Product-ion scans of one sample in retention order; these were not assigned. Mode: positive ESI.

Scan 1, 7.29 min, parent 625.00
m/z | rel. int.
609.1578 | 0.335
581.3397 | 0.607
569.2015 | 0.430
511.1575 | 0.734
495.1259 | 0.520
279.1340 | 1.000
265.1079 | 0.333
230.2481 | 0.366
207.0659 | 0.392
149.0237 | 0.336

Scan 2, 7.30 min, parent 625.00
m/z | rel. int.
581.3397 | 0.545
569.2007 | 0.602
511.1569 | 0.728
505.3338 | 0.352
495.1263 | 0.653
431.2601 | 0.355
279.1340 | 1.000
265.1077 | 0.394
207.0658 | 0.426
149.0234 | 0.349

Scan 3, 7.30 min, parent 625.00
m/z | rel. int.
609.1581 | 0.412
569.2010 | 1.000
511.1575 | 0.743
505.3341 | 0.583
495.1264 | 0.644
431.2601 | 0.486
279.1335 | 0.787
265.1083 | 0.508
207.0654 | 0.519
149.0233 | 0.410

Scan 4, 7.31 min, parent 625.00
m/z | rel. int.
609.1584 | 0.307
569.2010 | 1.000
511.1574 | 0.498
505.3343 | 0.603
495.1270 | 0.337
431.2606 | 0.458
279.1343 | 0.377
265.1081 | 0.451
207.0654 | 0.409
149.0240 | 0.344

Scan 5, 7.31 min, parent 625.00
m/z | rel. int.
570.2050 | 0.269
569.2014 | 1.000
539.2103 | 0.346
511.1571 | 0.334
505.3346 | 0.668
431.2608 | 0.463
286.2529 | 0.246
265.1079 | 0.406
207.0658 | 0.367
149.0238 | 0.271

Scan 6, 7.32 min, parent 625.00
m/z | rel. int.
570.2057 | 0.285
569.2020 | 1.000
539.2104 | 0.316
511.1577 | 0.228
505.3342 | 0.681
431.2614 | 0.451
286.2538 | 0.223
265.1078 | 0.359
207.0660 | 0.334
149.0238 | 0.231

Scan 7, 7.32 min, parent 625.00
m/z | rel. int.
570.2043 | 0.282
569.2018 | 1.000
560.2479 | 0.202
539.2095 | 0.213
511.1575 | 0.192
505.3341 | 0.637
431.2609 | 0.328
265.1073 | 0.281
207.0653 | 0.265
149.0236 | 0.199

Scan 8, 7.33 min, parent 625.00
m/z | rel. int.
570.2038 | 0.287
569.2009 | 1.000
560.2465 | 0.198
511.1574 | 0.186
506.3380 | 0.143
505.3340 | 0.603
431.2607 | 0.257
265.1076 | 0.263
207.0657 | 0.247
149.0238 | 0.182

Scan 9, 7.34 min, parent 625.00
m/z | rel. int.
570.2036 | 0.283
569.2004 | 1.000
560.2465 | 0.199
511.1561 | 0.177
506.3376 | 0.139
505.3341 | 0.573
431.2606 | 0.193
265.1076 | 0.252
207.0652 | 0.230
149.0241 | 0.185

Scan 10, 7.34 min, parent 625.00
m/z | rel. int.
570.2036 | 0.266
569.2004 | 1.000
560.2468 | 0.196
511.1567 | 0.229
506.3372 | 0.153
505.3344 | 0.627
431.2605 | 0.148
265.1075 | 0.247
207.0654 | 0.252
149.0237 | 0.198

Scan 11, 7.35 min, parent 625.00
m/z | rel. int.
570.2036 | 0.290
569.2001 | 1.000
560.2469 | 0.202
511.1569 | 0.539
506.3367 | 0.172
505.3340 | 0.724
431.2601 | 0.147
265.1077 | 0.319
207.0655 | 0.330
149.0236 | 0.260

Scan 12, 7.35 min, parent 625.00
m/z | rel. int.
570.2032 | 0.192
569.2001 | 0.671
560.2472 | 0.147
512.1608 | 0.249
511.1571 | 1.000
505.3344 | 0.589
355.0812 | 0.176
265.1074 | 0.328
207.0656 | 0.333
149.0237 | 0.277

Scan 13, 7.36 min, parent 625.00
m/z | rel. int.
569.1998 | 0.305
512.1606 | 0.258
511.1572 | 1.000
505.3344 | 0.314
471.1648 | 0.146
355.0810 | 0.174
265.1072 | 0.245
207.0655 | 0.246
189.0548 | 0.133
149.0237 | 0.216

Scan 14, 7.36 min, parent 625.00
m/z | rel. int.
569.1995 | 0.194
512.1609 | 0.263
511.1576 | 1.000
505.3345 | 0.235
471.1654 | 0.164
355.0810 | 0.178
265.1074 | 0.227
207.0655 | 0.219
189.0548 | 0.139
149.0235 | 0.190

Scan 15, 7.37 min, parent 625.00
m/z | rel. int.
569.1987 | 0.154
512.1602 | 0.268
511.1572 | 1.000
505.3342 | 0.225
471.1645 | 0.163
355.0808 | 0.179
265.1071 | 0.218
207.0653 | 0.216
189.0548 | 0.135
149.0235 | 0.185

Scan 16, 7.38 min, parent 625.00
m/z | rel. int.
569.1990 | 0.156
512.1607 | 0.270
511.1573 | 1.000
505.3343 | 0.256
471.1650 | 0.158
355.0811 | 0.177
265.1073 | 0.216
207.0655 | 0.212
189.0550 | 0.127
149.0237 | 0.187

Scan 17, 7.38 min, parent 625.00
m/z | rel. int.
569.1987 | 0.196
512.1606 | 0.240
511.1570 | 1.000
505.3342 | 0.332
471.1651 | 0.141
355.0817 | 0.155
265.1073 | 0.221
207.0654 | 0.225
189.0549 | 0.114
149.0235 | 0.193

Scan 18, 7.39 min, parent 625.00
m/z | rel. int.
569.1986 | 0.307
512.1600 | 0.251
511.1564 | 1.000
506.3372 | 0.119
505.3340 | 0.499
471.1644 | 0.125
355.0808 | 0.147
265.1071 | 0.239
207.0653 | 0.265
149.0234 | 0.220

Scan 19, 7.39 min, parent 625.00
m/z | rel. int.
569.1993 | 0.384
560.2477 | 0.120
512.1609 | 0.250
511.1573 | 1.000
506.3380 | 0.123
505.3345 | 0.534
355.0813 | 0.147
265.1074 | 0.240
207.0656 | 0.301
149.0237 | 0.256

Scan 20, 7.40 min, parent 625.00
m/z | rel. int.
569.1990 | 0.254
512.1606 | 0.254
511.1571 | 1.000
505.3340 | 0.327
471.1655 | 0.104
355.0809 | 0.141
265.1073 | 0.209
207.0654 | 0.235
189.0549 | 0.105
149.0235 | 0.211

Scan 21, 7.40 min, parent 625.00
m/z | rel. int.
569.1998 | 0.154
512.1611 | 0.255
511.1576 | 1.000
505.3347 | 0.177
471.1655 | 0.116
355.0815 | 0.152
265.1076 | 0.176
207.0657 | 0.187
189.0550 | 0.107
149.0237 | 0.177

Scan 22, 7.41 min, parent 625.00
m/z | rel. int.
512.1610 | 0.267
511.1577 | 1.000
505.3347 | 0.113
471.1656 | 0.123
355.0815 | 0.162
297.0397 | 0.109
265.1078 | 0.173
207.0656 | 0.180
189.0550 | 0.113
149.0237 | 0.171

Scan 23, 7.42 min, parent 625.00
m/z | rel. int.
512.1610 | 0.276
511.1580 | 1.000
505.3346 | 0.083
471.1655 | 0.132
355.0815 | 0.164
297.0399 | 0.113
265.1076 | 0.166
207.0655 | 0.181
189.0550 | 0.112
149.0235 | 0.167

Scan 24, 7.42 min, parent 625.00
m/z | rel. int.
512.1611 | 0.280
511.1577 | 1.000
471.1650 | 0.129
413.1231 | 0.083
355.0814 | 0.159
297.0396 | 0.107
265.1078 | 0.164
207.0656 | 0.174
189.0551 | 0.110
149.0238 | 0.160

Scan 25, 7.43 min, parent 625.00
m/z | rel. int.
512.1605 | 0.260
511.1574 | 1.000
471.1651 | 0.122
413.1229 | 0.081
355.0814 | 0.148
297.0396 | 0.097
265.1074 | 0.156
207.0656 | 0.170
189.0550 | 0.099
149.0235 | 0.157

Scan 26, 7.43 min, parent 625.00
m/z | rel. int.
583.2378 | 0.088
512.1609 | 0.260
511.1574 | 1.000
471.1651 | 0.106
355.0815 | 0.133
297.0398 | 0.090
265.1080 | 0.159
207.0656 | 0.190
189.0552 | 0.092
149.0236 | 0.171

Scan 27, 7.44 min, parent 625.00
m/z | rel. int.
583.2383 | 0.108
512.1613 | 0.242
511.1577 | 1.000
471.1649 | 0.086
429.1892 | 0.095
355.0817 | 0.124
265.1080 | 0.173
229.0478 | 0.092
207.0659 | 0.214
149.0239 | 0.183

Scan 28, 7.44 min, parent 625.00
m/z | rel. int.
609.1576 | 0.097
583.2366 | 0.120
512.1600 | 0.242
511.1570 | 1.000
429.1889 | 0.139
355.0811 | 0.118
265.1076 | 0.205
229.0478 | 0.133
207.0656 | 0.268
149.0232 | 0.212

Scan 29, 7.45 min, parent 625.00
m/z | rel. int.
609.1571 | 0.121
583.2375 | 0.119
512.1604 | 0.260
511.1570 | 1.000
429.1892 | 0.111
355.0814 | 0.128
265.1075 | 0.216
229.0475 | 0.132
207.0656 | 0.269
149.0235 | 0.226

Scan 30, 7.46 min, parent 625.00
m/z | rel. int.
609.1580 | 0.100
512.1609 | 0.246
511.1577 | 1.000
471.1658 | 0.094
413.1242 | 0.095
355.0811 | 0.135
265.1077 | 0.216
229.0478 | 0.104
207.0658 | 0.261
149.0238 | 0.219

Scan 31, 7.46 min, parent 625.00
m/z | rel. int.
512.1608 | 0.246
511.1573 | 1.000
471.1653 | 0.110
413.1231 | 0.105
355.0809 | 0.145
297.0399 | 0.090
265.1077 | 0.215
207.0657 | 0.238
189.0551 | 0.099
149.0236 | 0.213

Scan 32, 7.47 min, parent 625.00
m/z | rel. int.
512.1611 | 0.243
511.1573 | 1.000
471.1654 | 0.125
413.1235 | 0.105
355.0814 | 0.156
297.0394 | 0.095
265.1075 | 0.230
207.0654 | 0.251
189.0548 | 0.101
149.0234 | 0.212

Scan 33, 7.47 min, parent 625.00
m/z | rel. int.
512.1612 | 0.245
511.1574 | 1.000
471.1661 | 0.147
413.1234 | 0.112
355.0819 | 0.178
331.1881 | 0.109
265.1078 | 0.264
207.0656 | 0.266
189.0551 | 0.110
149.0234 | 0.234

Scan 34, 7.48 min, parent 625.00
m/z | rel. int.
543.1458 | 0.137
512.1611 | 0.238
511.1574 | 1.000
471.1660 | 0.146
355.0816 | 0.168
331.1880 | 0.148
265.1073 | 0.335
207.0652 | 0.331
189.0552 | 0.122
149.0235 | 0.270

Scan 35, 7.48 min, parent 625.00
m/z | rel. int.
543.1458 | 0.218
512.1609 | 0.234
511.1573 | 1.000
445.3416 | 0.174
355.0809 | 0.169
331.1877 | 0.188
279.0941 | 0.188
265.1072 | 0.478
207.0657 | 0.463
149.0235 | 0.373

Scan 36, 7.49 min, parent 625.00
m/z | rel. int.
609.1593 | 0.365
543.1458 | 0.419
511.1574 | 1.000
399.1987 | 0.450
279.0944 | 0.342
265.1079 | 0.899
207.0658 | 0.820
201.0471 | 0.330
149.0238 | 0.631
84.9597 | 0.322

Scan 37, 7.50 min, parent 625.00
m/z | rel. int.
609.1587 | 0.424
543.1472 | 0.504
511.1577 | 0.485
399.1988 | 0.551
298.2541 | 0.377
279.0938 | 0.423
265.1074 | 1.000
207.0657 | 0.890
201.0471 | 0.447
149.0239 | 0.688

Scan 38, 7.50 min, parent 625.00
m/z | rel. int.
609.1592 | 0.397
569.1978 | 0.404
543.1456 | 0.458
399.2001 | 0.484
286.2537 | 0.404
279.0947 | 0.443
265.1079 | 1.000
207.0657 | 0.882
149.0236 | 0.628
84.9603 | 0.397

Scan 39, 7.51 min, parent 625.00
m/z | rel. int.
609.1600 | 0.406
569.1982 | 0.398
543.1459 | 0.497
286.2534 | 0.443
279.0946 | 0.422
265.1077 | 1.000
207.0655 | 0.910
201.0477 | 0.447
149.0236 | 0.636
84.9603 | 0.402

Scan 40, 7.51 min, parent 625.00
m/z | rel. int.
609.1579 | 0.420
543.1443 | 0.526
503.3187 | 0.513
298.2532 | 0.416
286.2537 | 0.442
279.0938 | 0.555
265.1072 | 1.000
207.0651 | 0.843
201.0493 | 0.731
149.0236 | 0.626

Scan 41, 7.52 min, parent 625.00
m/z | rel. int.
543.1456 | 0.319
503.3178 | 0.308
429.1884 | 0.455
279.0936 | 0.296
265.1070 | 0.496
207.0659 | 0.509
201.0530 | 1.000
149.0237 | 0.370
115.0543 | 0.326
84.9602 | 0.290

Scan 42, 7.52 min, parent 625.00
m/z | rel. int.
429.1888 | 0.223
286.1441 | 0.195
265.1075 | 0.160
207.0655 | 0.176
202.0589 | 0.136
201.0542 | 1.000
171.0442 | 0.131
143.0494 | 0.167
135.0442 | 0.217
115.0547 | 0.289

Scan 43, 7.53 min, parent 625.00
m/z | rel. int.
429.1885 | 0.101
308.1263 | 0.071
286.1442 | 0.213
207.0656 | 0.068
202.0582 | 0.129
201.0547 | 1.000
171.0442 | 0.143
143.0494 | 0.162
135.0443 | 0.219
115.0546 | 0.293

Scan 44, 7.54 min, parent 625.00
m/z | rel. int.
429.1887 | 0.052
308.1263 | 0.103
286.1445 | 0.222
202.0585 | 0.128
201.0549 | 1.000
173.0598 | 0.062
171.0442 | 0.135
143.0495 | 0.160
135.0445 | 0.240
115.0545 | 0.276

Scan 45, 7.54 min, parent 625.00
m/z | rel. int.
308.1258 | 0.131
287.1479 | 0.046
286.1442 | 0.236
202.0585 | 0.136
201.0550 | 1.000
173.0600 | 0.064
171.0444 | 0.146
143.0495 | 0.176
135.0444 | 0.243
115.0546 | 0.285

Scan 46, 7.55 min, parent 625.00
m/z | rel. int.
308.1262 | 0.121
287.1478 | 0.045
286.1444 | 0.244
202.0586 | 0.137
201.0549 | 1.000
173.0598 | 0.063
171.0442 | 0.143
143.0494 | 0.176
135.0443 | 0.246
115.0545 | 0.286

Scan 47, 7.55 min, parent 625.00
m/z | rel. int.
308.1258 | 0.096
287.1479 | 0.044
286.1443 | 0.241
202.0586 | 0.131
201.0547 | 1.000
173.0595 | 0.058
171.0442 | 0.138
143.0493 | 0.170
135.0443 | 0.242
115.0545 | 0.278

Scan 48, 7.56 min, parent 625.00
m/z | rel. int.
609.1582 | 0.083
339.1219 | 0.142
333.1043 | 0.091
286.1443 | 0.230
202.0586 | 0.123
201.0548 | 1.000
171.0445 | 0.135
143.0495 | 0.158
135.0444 | 0.226
115.0546 | 0.269

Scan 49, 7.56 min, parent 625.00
m/z | rel. int.
609.1580 | 0.179
339.1213 | 0.413
333.1045 | 0.278
286.1442 | 0.229
202.0585 | 0.130
201.0544 | 1.000
171.0443 | 0.129
143.0492 | 0.151
135.0441 | 0.227
115.0545 | 0.275

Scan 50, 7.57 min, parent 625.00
m/z | rel. int.
609.1579 | 0.365
399.2000 | 0.280
339.1214 | 0.980
333.1045 | 0.704
286.1448 | 0.213
265.1078 | 0.223
207.0656 | 0.269
201.0541 | 1.000
135.0443 | 0.199
115.0545 | 0.281

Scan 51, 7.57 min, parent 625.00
m/z | rel. int.
609.1573 | 0.361
539.2122 | 0.170
399.1998 | 0.317
339.1214 | 1.000
333.1045 | 0.711
265.1082 | 0.227
254.2481 | 0.246
207.0658 | 0.278
201.0527 | 0.568
149.0238 | 0.172

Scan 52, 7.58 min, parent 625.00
m/z | rel. int.
609.1573 | 0.400
539.2127 | 0.182
399.1999 | 0.300
339.1212 | 1.000
333.1047 | 0.729
265.1075 | 0.259
254.2477 | 0.307
207.0657 | 0.307
201.0518 | 0.440
149.0237 | 0.204

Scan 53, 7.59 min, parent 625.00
m/z | rel. int.
609.1578 | 0.529
399.1988 | 0.272
339.1215 | 1.000
333.1042 | 0.677
265.1075 | 0.323
254.2483 | 0.319
236.1435 | 0.281
207.0658 | 0.364
201.0512 | 0.478
149.0230 | 0.242

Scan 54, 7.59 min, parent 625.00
m/z | rel. int.
609.1573 | 0.747
339.1212 | 1.000
333.1043 | 0.701
300.2691 | 0.377
279.0938 | 0.321
265.1075 | 0.479
236.1434 | 0.544
207.0655 | 0.587
201.0510 | 0.654
149.0234 | 0.356

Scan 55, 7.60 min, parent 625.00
m/z | rel. int.
609.1580 | 1.000
453.1899 | 0.535
339.1214 | 0.917
333.1045 | 0.654
300.2691 | 0.728
265.1078 | 0.697
236.1441 | 0.846
207.0660 | 0.787
201.0512 | 0.857
145.1013 | 0.505

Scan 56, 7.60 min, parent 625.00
m/z | rel. int.
609.1572 | 0.768
409.1837 | 0.487
339.1221 | 0.478
300.2690 | 0.623
299.2005 | 0.674
265.1074 | 0.623
236.1441 | 0.694
207.0661 | 0.720
201.0515 | 0.809
145.1013 | 1.000

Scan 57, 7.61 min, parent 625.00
m/z | rel. int.
609.1577 | 0.401
409.1830 | 0.289
300.2689 | 0.332
299.2007 | 0.689
265.1073 | 0.369
236.1438 | 0.313
207.0657 | 0.393
201.0528 | 0.670
145.1013 | 1.000
115.0547 | 0.252

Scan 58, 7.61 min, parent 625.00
m/z | rel. int.
609.1577 | 0.219
409.1837 | 0.204
300.2690 | 0.233
299.2009 | 0.781
265.1082 | 0.271
207.0659 | 0.289
201.0530 | 0.723
149.0238 | 0.186
145.1013 | 1.000
115.0547 | 0.243

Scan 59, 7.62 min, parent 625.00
m/z | rel. int.
565.3455 | 0.575
397.1838 | 0.262
300.2687 | 0.200
299.2012 | 0.824
286.1440 | 0.216
265.1075 | 0.279
207.0661 | 0.284
201.0536 | 0.931
145.1014 | 1.000
115.0543 | 0.307

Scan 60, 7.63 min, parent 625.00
m/z | rel. int.
611.3019 | 0.153
566.3482 | 0.295
565.3450 | 1.000
397.1836 | 0.191
299.2006 | 0.348
265.1075 | 0.187
207.0657 | 0.176
201.0534 | 0.561
145.1013 | 0.476
115.0543 | 0.176

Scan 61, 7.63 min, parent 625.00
m/z | rel. int.
611.3043 | 0.223
566.3489 | 0.291
565.3456 | 1.000
483.3430 | 0.131
437.3377 | 0.127
397.1841 | 0.110
299.2010 | 0.120
265.1075 | 0.112
201.0526 | 0.267
145.1015 | 0.159

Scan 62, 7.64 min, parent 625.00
m/z | rel. int.
612.3065 | 0.098
611.3035 | 0.329
566.3481 | 0.284
565.3451 | 1.000
483.3420 | 0.129
437.3364 | 0.131
397.1847 | 0.097
320.2586 | 0.098
265.1077 | 0.106
201.0521 | 0.153

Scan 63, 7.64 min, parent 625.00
m/z | rel. int.
612.3074 | 0.157
611.3033 | 0.497
566.3484 | 0.302
565.3453 | 1.000
509.1421 | 0.136
483.3424 | 0.132
437.3368 | 0.137
265.1071 | 0.130
207.0651 | 0.124
201.0506 | 0.132

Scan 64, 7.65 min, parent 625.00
m/z | rel. int.
612.3073 | 0.239
611.3039 | 0.748
566.3484 | 0.306
565.3458 | 1.000
509.1427 | 0.204
397.1845 | 0.161
265.1071 | 0.209
207.0658 | 0.216
201.0488 | 0.166
149.0237 | 0.161

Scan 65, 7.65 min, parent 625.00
m/z | rel. int.
611.3033 | 1.000
565.3455 | 0.838
453.1879 | 0.455
413.1240 | 0.297
397.1834 | 0.313
266.1908 | 0.305
265.1072 | 0.352
229.0503 | 0.291
207.0657 | 0.421
149.0236 | 0.295

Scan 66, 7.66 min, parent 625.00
m/z | rel. int.
611.3031 | 0.880
565.3448 | 0.557
453.1878 | 1.000
413.1234 | 0.675
397.1851 | 0.615
266.1901 | 0.493
265.1077 | 0.552
229.0509 | 0.622
207.0655 | 0.767
149.0237 | 0.524

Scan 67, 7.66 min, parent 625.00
m/z | rel. int.
611.3037 | 0.454
453.1882 | 1.000
413.1237 | 0.942
397.1842 | 0.664
300.2686 | 0.538
266.1905 | 0.463
265.1082 | 0.556
229.0514 | 0.902
207.0654 | 0.850
149.0239 | 0.636

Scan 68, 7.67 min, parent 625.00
m/z | rel. int.
453.1883 | 0.712
413.1237 | 0.903
399.1991 | 1.000
397.1840 | 0.644
300.2690 | 0.541
266.1902 | 0.380
265.1075 | 0.489
229.0528 | 0.920
207.0661 | 0.838
149.0237 | 0.538

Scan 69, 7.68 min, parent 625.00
m/z | rel. int.
413.1234 | 0.340
400.2026 | 0.188
399.1990 | 1.000
397.1844 | 0.308
300.2683 | 0.186
265.1077 | 0.186
229.0526 | 0.343
207.0654 | 0.310
201.0476 | 0.149
149.0238 | 0.209

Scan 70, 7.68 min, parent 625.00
m/z | rel. int.
413.1229 | 0.140
400.2022 | 0.189
399.1989 | 1.000
397.1842 | 0.123
300.2683 | 0.076
283.1155 | 0.069
265.1078 | 0.074
229.0522 | 0.124
207.0651 | 0.128
149.0236 | 0.091

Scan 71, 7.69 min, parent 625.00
m/z | rel. int.
413.1229 | 0.064
400.2022 | 0.189
399.1987 | 1.000
397.1833 | 0.060
343.1364 | 0.044
329.1360 | 0.088
283.1159 | 0.070
229.0526 | 0.057
207.0650 | 0.065
129.0182 | 0.054

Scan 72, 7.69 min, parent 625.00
m/z | rel. int.
400.2020 | 0.213
399.1989 | 1.000
343.1359 | 0.046
329.1358 | 0.158
283.1149 | 0.075
207.0653 | 0.044
129.0183 | 0.063

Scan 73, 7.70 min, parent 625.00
m/z | rel. int.
401.2053 | 0.053
400.2043 | 0.157
399.1997 | 1.000
343.1365 | 0.051
330.1396 | 0.048
329.1365 | 0.278
283.1158 | 0.081
201.0534 | 0.054
129.0187 | 0.073
105.0338 | 0.062

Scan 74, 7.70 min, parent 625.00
m/z | rel. int.
400.2036 | 0.177
399.1988 | 1.000
343.1363 | 0.048
330.1397 | 0.063
329.1366 | 0.337
283.1157 | 0.066
201.0538 | 0.062
129.0187 | 0.063
105.0339 | 0.080

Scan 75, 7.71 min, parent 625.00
m/z | rel. int.
400.2023 | 0.231
399.1994 | 1.000
343.1364 | 0.062
330.1399 | 0.117
329.1365 | 0.571
283.1152 | 0.070
201.0539 | 0.105
129.0186 | 0.067
115.0546 | 0.049
105.0339 | 0.148

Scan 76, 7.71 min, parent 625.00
m/z | rel. int.
400.2025 | 0.212
399.1995 | 1.000
343.1361 | 0.063
330.1397 | 0.158
329.1369 | 0.768
283.1160 | 0.068
201.0540 | 0.126
129.0186 | 0.055
115.0546 | 0.070
105.0339 | 0.210

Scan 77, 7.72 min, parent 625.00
m/z | rel. int.
400.2027 | 0.192
399.1991 | 1.000
330.1396 | 0.201
329.1368 | 0.969
323.1469 | 0.102
201.0540 | 0.135
141.0704 | 0.074
115.0545 | 0.081
105.0338 | 0.275
77.0387 | 0.071

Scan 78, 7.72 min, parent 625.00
m/z | rel. int.
400.2022 | 0.175
399.1990 | 0.933
330.1396 | 0.220
329.1365 | 1.000
323.1468 | 0.150
201.0532 | 0.110
141.0701 | 0.085
115.0544 | 0.076
105.0339 | 0.287
77.0389 | 0.079

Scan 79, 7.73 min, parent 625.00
m/z | rel. int.
615.2791 | 0.067
400.2029 | 0.195
399.1992 | 1.000
330.1393 | 0.167
329.1365 | 0.869
323.1470 | 0.163
207.0654 | 0.068
201.0529 | 0.072
141.0704 | 0.076
105.0338 | 0.236

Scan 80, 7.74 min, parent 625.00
m/z | rel. int.
615.2783 | 0.045
400.2024 | 0.197
399.1991 | 1.000
343.1360 | 0.056
330.1395 | 0.100
329.1364 | 0.551
323.1468 | 0.115
207.0654 | 0.055
141.0704 | 0.047
105.0339 | 0.151

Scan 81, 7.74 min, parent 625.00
m/z | rel. int.
400.2023 | 0.210
399.1992 | 1.000
343.1364 | 0.058
330.1397 | 0.052
329.1360 | 0.310
323.1468 | 0.070
207.0656 | 0.050
105.0338 | 0.085

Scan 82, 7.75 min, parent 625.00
m/z | rel. int.
569.1994 | 0.042
400.2024 | 0.207
399.1992 | 1.000
343.1364 | 0.057
329.1362 | 0.175
327.1414 | 0.040
323.1471 | 0.041
207.0653 | 0.044
105.0338 | 0.049

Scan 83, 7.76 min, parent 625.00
m/z | rel. int.
617.1849 | 0.082
583.2376 | 0.148
569.1991 | 0.111
400.2029 | 0.186
399.1992 | 1.000
327.1418 | 0.195
313.1416 | 0.055
268.2641 | 0.157
265.1086 | 0.062
207.0662 | 0.083

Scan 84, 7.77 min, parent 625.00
m/z | rel. int.
617.1843 | 0.106
583.2379 | 0.215
569.2002 | 0.132
400.2025 | 0.188
399.1988 | 1.000
327.1415 | 0.332
313.1415 | 0.083
268.2639 | 0.329
265.1086 | 0.083
207.0654 | 0.093

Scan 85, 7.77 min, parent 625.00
m/z | rel. int.
617.1841 | 0.123
583.2371 | 0.241
569.1998 | 0.130
400.2023 | 0.184
399.1989 | 1.000
327.1414 | 0.460
302.3049 | 0.184
268.2638 | 0.414
219.1745 | 0.161
207.0657 | 0.114

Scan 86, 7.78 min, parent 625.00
m/z | rel. int.
617.1850 | 0.151
583.2375 | 0.231
423.1991 | 0.206
400.2027 | 0.183
399.1989 | 1.000
327.1415 | 0.536
302.3051 | 0.385
268.2640 | 0.367
219.1747 | 0.231
207.0649 | 0.136

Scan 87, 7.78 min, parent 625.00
m/z | rel. int.
583.2368 | 0.180
423.1990 | 0.493
400.2023 | 0.189
399.1989 | 1.000
329.1372 | 0.182
327.1414 | 0.710
302.3049 | 0.517
268.2636 | 0.273
219.1748 | 0.232
207.0654 | 0.175

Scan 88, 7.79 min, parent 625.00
m/z | rel. int.
617.1846 | 0.148
424.2026 | 0.139
423.1991 | 0.688
400.2027 | 0.186
399.1991 | 1.000
329.1366 | 0.320
327.1414 | 0.776
302.3053 | 0.422
265.1079 | 0.178
207.0653 | 0.167

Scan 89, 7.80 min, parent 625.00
m/z | rel. int.
424.2021 | 0.169
423.1990 | 0.798
400.2022 | 0.189
399.1986 | 1.000
329.1367 | 0.510
327.1417 | 0.802
323.1463 | 0.163
302.3048 | 0.261
265.1078 | 0.201
207.0655 | 0.197

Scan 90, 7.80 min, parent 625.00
m/z | rel. int.
609.1583 | 0.164
453.1157 | 0.169
423.1992 | 0.732
400.2025 | 0.179
399.1991 | 1.000
329.1367 | 0.617
327.1414 | 0.759
265.1076 | 0.239
207.0653 | 0.208
149.0241 | 0.155

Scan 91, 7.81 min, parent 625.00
m/z | rel. int.
609.1570 | 0.232
601.1310 | 0.210
453.1153 | 0.220
423.1987 | 0.585
399.1985 | 1.000
329.1361 | 0.702
327.1412 | 0.669
265.1074 | 0.301
207.0649 | 0.222
149.0235 | 0.194

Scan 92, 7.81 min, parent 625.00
m/z | rel. int.
609.1578 | 0.327
601.1313 | 0.398
453.1150 | 0.362
423.1994 | 0.450
399.1992 | 1.000
329.1364 | 0.760
327.1415 | 0.605
265.1075 | 0.430
207.0656 | 0.350
149.0235 | 0.298

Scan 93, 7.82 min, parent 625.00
m/z | rel. int.
601.1320 | 0.616
453.1156 | 0.441
399.1991 | 0.734
329.1366 | 0.566
327.1421 | 0.399
289.1155 | 0.416
268.2641 | 1.000
265.1075 | 0.515
215.0922 | 0.386
207.0657 | 0.427

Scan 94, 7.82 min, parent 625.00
m/z | rel. int.
601.1320 | 0.272
453.1151 | 0.177
399.1992 | 0.168
289.1150 | 0.179
269.2670 | 0.184
268.2639 | 1.000
265.1075 | 0.209
215.0918 | 0.150
207.0655 | 0.171
149.0237 | 0.145

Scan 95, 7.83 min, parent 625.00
m/z | rel. int.
601.1310 | 0.146
453.1153 | 0.106
413.1231 | 0.079
289.1150 | 0.104
269.2674 | 0.186
268.2638 | 1.000
265.1077 | 0.131
215.0914 | 0.089
207.0655 | 0.107
149.0235 | 0.086

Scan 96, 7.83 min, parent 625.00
m/z | rel. int.
609.1578 | 0.066
601.1312 | 0.095
453.1151 | 0.077
289.1147 | 0.088
269.2673 | 0.190
268.2637 | 1.000
265.1072 | 0.102
215.0915 | 0.078
207.0655 | 0.085
149.0238 | 0.070

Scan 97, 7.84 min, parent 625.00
m/z | rel. int.
609.1578 | 0.093
597.3240 | 0.142
453.1154 | 0.073
289.1150 | 0.087
269.2670 | 0.188
268.2638 | 1.000
265.1072 | 0.115
215.0917 | 0.086
207.0654 | 0.088
149.0235 | 0.069

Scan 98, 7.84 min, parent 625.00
m/z | rel. int.
609.1578 | 0.144
597.3242 | 0.254
453.1157 | 0.082
289.1151 | 0.098
269.2670 | 0.176
268.2639 | 1.000
265.1074 | 0.150
215.0917 | 0.111
207.0654 | 0.114
149.0235 | 0.084

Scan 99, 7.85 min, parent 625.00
m/z | rel. int.
609.1575 | 0.325
597.3234 | 0.452
399.1990 | 0.149
329.1367 | 0.138
289.1151 | 0.159
269.2674 | 0.182
268.2639 | 1.000
265.1068 | 0.228
215.0918 | 0.164
207.0655 | 0.191

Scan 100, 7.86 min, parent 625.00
m/z | rel. int.
609.1580 | 0.751
597.3246 | 0.656
569.1938 | 0.239
399.1991 | 0.443
329.1362 | 0.465
268.2640 | 1.000
265.1076 | 0.367
215.0919 | 0.263
207.0658 | 0.352
149.0235 | 0.238

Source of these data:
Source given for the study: cover crops
Method: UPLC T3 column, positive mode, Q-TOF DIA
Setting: hydroponic
Material: root exudate
Data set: CoverCrop RootExudates LCMS/MS DIA
Keywords: cover crops, root exudates
MassIVE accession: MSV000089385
